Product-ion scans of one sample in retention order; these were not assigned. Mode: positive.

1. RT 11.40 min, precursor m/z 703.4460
peak_mz	189.163	223.099	295.220	297.276	341.026	355.070	359.031	361.030	371.095	446.347	462.288	551.321	645.533	685.434	686.442	687.486	699.649	700.565	701.406	701.551	701.596	701.665
abundance	0.09	0.11	0.08	0.08	0.09	0.13	0.08	0.10	0.11	0.08	0.13	0.08	0.09	1.00	0.53	0.12	0.12	0.09	0.21	0.10	0.10	0.11

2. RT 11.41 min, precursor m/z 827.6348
peak_mz	211.213	225.114	226.104	355.066	359.027	419.003	477.324	523.396	545.380	546.376	547.413	551.342	603.582	616.453	626.516	669.447	701.653	759.637	824.622	824.999	825.635	827.641
abundance	0.04	0.07	0.03	0.07	0.05	0.03	0.04	0.05	0.19	0.08	0.05	0.03	0.03	0.03	0.04	0.04	0.03	0.03	0.03	0.03	0.03	1.00

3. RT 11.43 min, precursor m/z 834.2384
peak_mz	173.084	221.083	225.045	239.095	267.000	268.981	281.051	285.006	299.062	344.976	355.070	356.069	357.061	359.025	360.028	373.091	415.039	418.998	429.097	492.044	607.391	775.601
abundance	0.19	0.18	0.35	0.46	0.18	0.16	0.30	0.31	0.63	0.30	1.00	0.37	0.57	0.39	0.17	0.23	0.47	0.16	0.23	0.16	0.15	0.18

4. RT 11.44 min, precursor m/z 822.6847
peak_mz	227.130	292.109	523.395	524.401	525.409	539.363	544.399	545.371	546.369	570.270	603.533	604.539	619.399	635.346	666.471	681.495	685.443	707.540	725.678	765.551	776.633	818.766
abundance	0.08	0.08	1.00	0.31	0.11	0.09	0.07	0.13	0.09	0.07	0.24	0.12	0.10	0.08	0.11	0.09	0.09	0.07	0.08	0.09	0.08	0.08

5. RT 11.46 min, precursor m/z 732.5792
peak_mz	236.153	259.248	454.364	456.375	470.346	472.364	473.371	474.378	475.394	480.365	496.362	498.382	499.385	522.407	600.530	643.495	644.482	645.506	646.508	729.532	730.562	732.571
abundance	0.18	0.09	0.10	0.14	0.09	0.76	0.16	1.00	0.14	0.25	0.08	0.68	0.19	0.08	0.08	0.22	0.16	0.14	0.07	0.09	0.11	0.09

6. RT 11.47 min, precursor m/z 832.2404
peak_mz	221.083	225.044	239.095	281.052	285.008	299.061	300.061	301.057	326.963	341.019	355.069	356.071	357.065	359.026	373.079	415.036	416.036	418.988	429.087	430.091	828.642	829.643
abundance	0.17	0.13	0.48	0.12	0.13	0.38	0.18	0.12	0.08	0.12	1.00	0.41	0.26	0.23	0.12	0.32	0.12	0.11	0.13	0.07	0.19	0.13

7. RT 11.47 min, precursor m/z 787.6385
peak_mz	184.075	248.239	342.316	369.001	446.361	503.376	505.401	551.328	554.377	572.037	608.387	697.529	730.555	731.569	747.942	748.650	783.612	784.196	785.620	785.714	786.024	787.646
abundance	0.75	0.18	0.14	0.15	0.25	0.40	0.17	0.26	0.18	0.15	0.17	0.31	0.15	0.22	0.17	0.15	0.23	0.16	1.00	0.17	0.23	0.91

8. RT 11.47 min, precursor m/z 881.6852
peak_mz	217.106	218.067	564.260	575.508	578.445	586.336	599.516	605.501	613.516	627.448	653.475	706.574	753.345	756.564	760.615	821.624	827.643	830.572	833.342	844.065	855.571	881.684
abundance	0.64	0.10	0.06	0.09	0.12	0.10	0.08	0.10	0.09	0.09	0.09	0.09	0.06	0.10	0.07	0.08	0.11	0.07	0.12	0.10	0.09	1.00

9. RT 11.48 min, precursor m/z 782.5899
peak_mz	184.073	218.143	267.279	304.028	437.201	481.383	496.280	505.391	551.330	591.546	597.491	663.474	693.513	695.524	696.526	697.528	706.548	708.552	723.507	751.064	780.564	782.596
abundance	0.48	0.12	0.10	0.10	0.13	0.16	0.16	0.11	0.18	0.10	0.21	0.13	0.10	1.00	0.72	0.23	0.09	0.18	0.14	0.09	0.10	0.28

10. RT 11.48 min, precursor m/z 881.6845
peak_mz	217.108	319.979	333.197	375.763	417.205	418.361	451.334	564.500	585.437	590.495	601.299	603.436	625.449	627.450	628.483	756.569	795.586	796.579	827.614	827.656	878.573	881.683
abundance	0.34	0.12	0.13	0.19	0.12	0.13	0.22	0.13	0.12	0.17	0.16	0.13	0.15	0.16	0.13	0.19	0.12	0.12	0.16	0.25	0.13	1.00

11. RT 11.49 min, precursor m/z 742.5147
peak_mz	236.144	317.147	335.174	369.351	373.220	457.367	467.186	477.393	501.370	571.247	599.497	612.462	655.499	671.566	673.573	685.447	685.533	686.440	738.624	739.610	740.096	742.510
abundance	0.40	0.16	0.16	0.11	0.12	0.21	0.13	0.15	0.12	0.11	0.21	0.11	0.15	0.14	0.10	0.32	0.10	0.20	1.00	0.26	0.19	0.79

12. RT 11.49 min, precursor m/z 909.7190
peak_mz	295.102	299.061	300.061	301.057	341.022	355.071	357.087	359.030	361.031	370.131	373.075	416.035	419.015	429.090	430.098	451.667	489.396	535.284	575.505	653.129	739.428	909.724
abundance	0.22	0.38	0.18	0.18	0.12	0.21	0.14	0.29	0.26	0.12	0.12	0.19	0.13	0.58	0.21	0.13	0.18	0.11	0.12	0.12	0.12	1.00

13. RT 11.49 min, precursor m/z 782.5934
peak_mz	184.071	195.004	339.295	343.258	474.398	479.413	481.388	499.390	503.359	553.342	575.516	597.490	600.294	695.524	696.525	697.545	708.558	709.556	721.474	747.601	778.641	782.591
abundance	0.25	0.08	0.07	0.08	0.09	0.07	0.18	0.08	0.09	0.09	0.08	0.07	0.08	1.00	0.39	0.08	0.17	0.16	0.08	0.08	0.10	0.41

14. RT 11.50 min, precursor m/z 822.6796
peak_mz	191.065	207.028	219.099	279.253	299.062	313.204	359.140	389.210	450.167	491.368	523.400	524.400	525.394	561.359	565.066	603.530	604.546	640.468	654.914	757.601	773.618	820.606
abundance	0.16	0.12	0.12	0.16	0.21	0.16	0.11	0.12	0.12	0.17	1.00	0.44	0.12	0.11	0.12	0.18	0.22	0.14	0.14	0.18	0.12	0.17

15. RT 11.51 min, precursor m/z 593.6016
peak_mz	303.197	310.314	311.318	313.343	327.342	339.346	404.348	443.334	496.441	503.228	513.514	521.284	533.249	590.477	590.570	591.359	591.554
abundance	0.11	1.00	0.35	0.07	0.25	0.08	0.08	0.10	0.04	0.08	0.08	0.03	0.12	0.05	0.10	0.06	0.08

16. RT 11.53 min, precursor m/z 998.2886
peak_mz	221.083	224.061	281.048	297.082	299.064	300.064	301.066	355.070	356.069	357.072	359.029	360.027	361.032	371.100	372.100	373.086	415.044	429.091	430.086	431.086	445.121	446.120
abundance	0.09	0.10	0.14	0.08	0.20	0.07	0.11	1.00	0.29	0.14	0.48	0.18	0.07	0.51	0.13	0.12	0.13	0.49	0.13	0.09	0.14	0.13

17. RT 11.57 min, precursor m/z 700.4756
peak_mz	283.261	285.008	295.181	321.288	341.017	356.071	441.256	460.271	509.099	535.481	577.518	578.518	600.491	630.569	641.515	642.524	643.526	679.287	697.567	698.480	698.597	698.653
abundance	0.17	0.13	0.12	0.11	0.20	0.23	0.17	0.11	0.12	0.12	0.11	0.12	0.14	0.15	1.00	0.35	0.25	0.14	0.16	0.40	0.19	0.18

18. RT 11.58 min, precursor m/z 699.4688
peak_mz	282.048	283.260	341.149	373.078	383.281	417.309	445.307	453.190	467.107	535.505	571.474	576.877	577.521	578.535	599.492	629.497	641.514	642.509	643.527	654.456	671.534	697.623
abundance	0.15	0.13	0.11	0.13	0.12	0.14	0.14	0.14	0.11	0.14	0.14	0.12	0.21	0.20	0.20	0.13	1.00	0.49	0.17	0.13	0.13	0.11

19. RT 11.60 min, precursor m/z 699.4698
peak_mz	228.025	280.257	285.007	307.308	333.210	355.064	359.026	372.107	441.230	466.298	505.336	576.503	577.509	578.528	580.519	599.492	599.731	600.526	615.503	641.511	642.522	697.435
abundance	0.14	0.10	0.13	0.11	0.19	0.19	0.15	0.14	0.10	0.18	0.12	0.13	0.26	0.20	0.11	0.11	0.11	0.11	0.12	1.00	0.35	0.12

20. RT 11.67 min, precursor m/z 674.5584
peak_mz	172.089	173.096	175.111	230.042	255.188	256.220	267.171	269.200	337.270	393.318	394.313	503.317	545.429	551.513	552.510	615.495	616.491	671.395	671.593	672.443	672.510	672.661
abundance	0.11	0.55	0.14	0.09	0.11	0.14	0.13	0.10	0.14	1.00	0.43	0.08	0.10	0.10	0.10	0.62	0.18	0.16	0.12	0.10	0.09	0.13

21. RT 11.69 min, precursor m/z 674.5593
peak_mz	173.097	190.135	213.129	215.140	280.267	365.284	393.318	394.321	395.330	408.260	576.521	586.542	612.957	615.319	615.499	616.497	640.583	656.627	671.535	671.585	672.431	672.521
abundance	1.00	0.24	0.13	0.28	0.12	0.15	0.46	0.06	0.24	0.14	0.06	0.09	0.16	0.09	0.57	0.29	0.09	0.11	0.21	0.15	0.17	0.10

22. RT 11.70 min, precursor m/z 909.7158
peak_mz	184.139	208.031	225.046	239.096	309.274	333.205	341.021	343.035	355.073	359.025	361.023	374.078	416.031	429.092	490.064	607.405	617.568	639.552	781.002	884.622	907.706	909.715
abundance	0.11	0.13	0.17	0.09	0.09	0.14	0.10	0.09	0.14	0.09	0.10	0.09	0.09	0.25	0.11	0.09	0.09	0.08	0.13	0.11	0.28	1.00

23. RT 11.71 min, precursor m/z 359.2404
peak_mz	245.152	253.153	313.191	315.140	359.241
abundance	0.05	0.16	0.11	0.15	1.00

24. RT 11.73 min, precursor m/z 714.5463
peak_mz	236.156	237.162	355.074	433.312	434.307	437.205	457.383	461.203	472.360	473.367	474.384	475.379	476.394	597.483	613.505	619.476	643.531	669.608	710.595	711.527	711.596	712.596
abundance	0.10	0.22	0.11	0.46	0.27	0.09	0.10	0.14	0.29	0.17	0.45	0.18	0.19	0.11	0.09	0.12	0.11	0.10	0.38	0.14	1.00	0.38

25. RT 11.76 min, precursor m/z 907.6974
peak_mz	239.097	331.199	333.214	355.094	357.078	369.127	445.120	515.251	554.016	554.235	557.836	592.259	592.510	601.508	627.448	782.597	850.716	886.551	904.720	905.533	905.687	907.703
abundance	0.21	0.15	0.11	0.19	0.18	0.12	0.14	0.12	0.16	0.12	0.12	0.27	0.13	0.14	0.14	0.19	0.13	0.15	0.24	0.16	0.19	1.00

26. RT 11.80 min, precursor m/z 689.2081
peak_mz	221.079	225.043	239.094	240.095	285.007	299.061	301.065	341.019	342.027	343.014	355.069	356.076	357.068	358.063	359.033	360.031	361.028	362.023	429.085	430.085	431.090	432.086
abundance	0.21	0.46	0.32	0.23	0.22	0.20	0.40	0.37	0.20	0.40	0.28	0.27	0.67	0.23	0.71	0.41	1.00	0.66	0.24	0.33	0.44	0.33

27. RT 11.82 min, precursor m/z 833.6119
peak_mz	195.103	266.995	297.176	355.068	357.097	371.158	376.029	393.314	441.239	536.405	545.357	558.223	693.447	717.519	753.961	767.013	768.023	793.573	830.678	831.589	832.104	833.610
abundance	0.10	0.12	0.15	0.10	0.14	0.12	0.11	0.09	0.09	0.10	0.11	0.12	0.11	0.12	0.09	0.11	0.09	0.09	0.12	0.20	0.10	1.00

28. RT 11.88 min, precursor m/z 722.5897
peak_mz	232.106	316.194	412.354	423.331	437.197	442.346	458.353	461.378	462.365	496.370	498.404	518.988	527.043	564.379	603.492	624.518	625.507	627.472	718.724	719.446	720.565	722.590
abundance	0.16	0.13	0.09	0.09	0.10	0.18	0.18	0.14	0.15	0.12	0.11	0.11	0.14	0.18	0.13	0.16	0.14	0.17	0.09	0.16	0.13	1.00

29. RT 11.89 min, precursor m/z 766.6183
peak_mz	191.184	339.164	474.389	475.265	480.372	492.349	496.390	498.383	499.374	500.386	580.009	641.448	666.514	681.500	704.552	709.590	716.555	734.584	762.594	763.613	764.618	766.608
abundance	0.18	0.12	0.20	0.16	0.16	0.14	0.16	0.28	0.15	0.20	0.18	0.13	0.15	0.13	0.15	0.16	0.13	0.39	0.55	1.00	0.42	0.20

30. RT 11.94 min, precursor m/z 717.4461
peak_mz	245.229	282.157	293.212	313.312	335.249	437.203	458.810	461.210	463.226	489.825	590.557	599.505	600.504	601.561	621.489	633.361	644.506	714.359	715.427	715.553	715.602	717.439
abundance	0.12	0.13	0.11	0.15	0.14	0.19	0.10	0.31	0.12	0.12	0.09	0.28	0.11	0.09	0.11	0.10	0.09	0.11	0.09	0.24	0.09	1.00

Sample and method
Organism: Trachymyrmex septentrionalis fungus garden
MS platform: maXis
Sample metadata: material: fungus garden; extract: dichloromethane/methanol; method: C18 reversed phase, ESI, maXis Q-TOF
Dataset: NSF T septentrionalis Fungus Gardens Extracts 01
